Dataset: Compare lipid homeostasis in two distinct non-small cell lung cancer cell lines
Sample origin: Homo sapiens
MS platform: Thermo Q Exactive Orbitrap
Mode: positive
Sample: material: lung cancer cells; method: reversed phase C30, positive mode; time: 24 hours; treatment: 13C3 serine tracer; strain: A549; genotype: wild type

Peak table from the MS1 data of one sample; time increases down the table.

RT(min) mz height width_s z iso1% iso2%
19.33 815.735 1.9e5 37 - - -
19.33 869.562 1.8e5 9 - - -
19.33 696.646 1.8e5 14 - - -
19.36 735.733 3.7e5 9 1 54 -
19.37 692.703 3.7e5 10 - - -
19.39 724.672 1.9e5 6 - - -
19.40 450.284 2.4e5 38 - - -
19.42 726.685 3.8e5 15 1 56 -
19.43 644.583 3.5e5 6 - - -
19.43 505.509 2.2e5 48 - - -
19.43 402.336 1.7e5 15 - - -
19.45 1470.431 2.8e5 3 1 98 -
19.45 1474.427 2.6e5 5 - - -
19.46 1443.402 5.2e5 5 1 123 91
19.46 1442.401 3.6e5 6 - - -
19.47 670.599 3.8e5 10 - - -
19.47 772.274 2.6e5 5 1 72 -
19.47 776.616 2.3e5 18 1 56 -
19.49 634.624 2.0e5 46 - - -
19.49 1177.904 1.8e5 40 - - -
19.49 1364.252 1.8e5 11 - - -
19.49 696.614 1.8e5 14 - - -
19.50 1385.223 2.6e5 15 - - -
19.50 724.729 1.9e5 36 - - -
19.52 739.572 6.0e5 4 1 45 -
19.52 732.592 5.8e5 9 1 68 -
19.52 624.640 5.1e5 4 1 27 -
19.52 588.555 3.5e5 61 - - -
19.52 885.626 3.4e5 11 - - -
19.52 737.546 2.9e5 9 1 54 -
19.52 680.577 2.6e5 8 - - -
19.52 785.653 2.4e5 10 - - -
19.52 577.448 1.9e5 3 - - -
19.52 801.727 1.9e5 30 - - -
19.52 1204.316 1.9e5 5 1 94 -
19.52 787.664 1.8e5 9 - - -
19.52 563.533 1.7e5 24 - - -
19.52 498.400 1.7e5 48 - - -
19.52 684.541 1.7e5 10 - - -
19.53 760.622 6.2e5 8 1 52 -
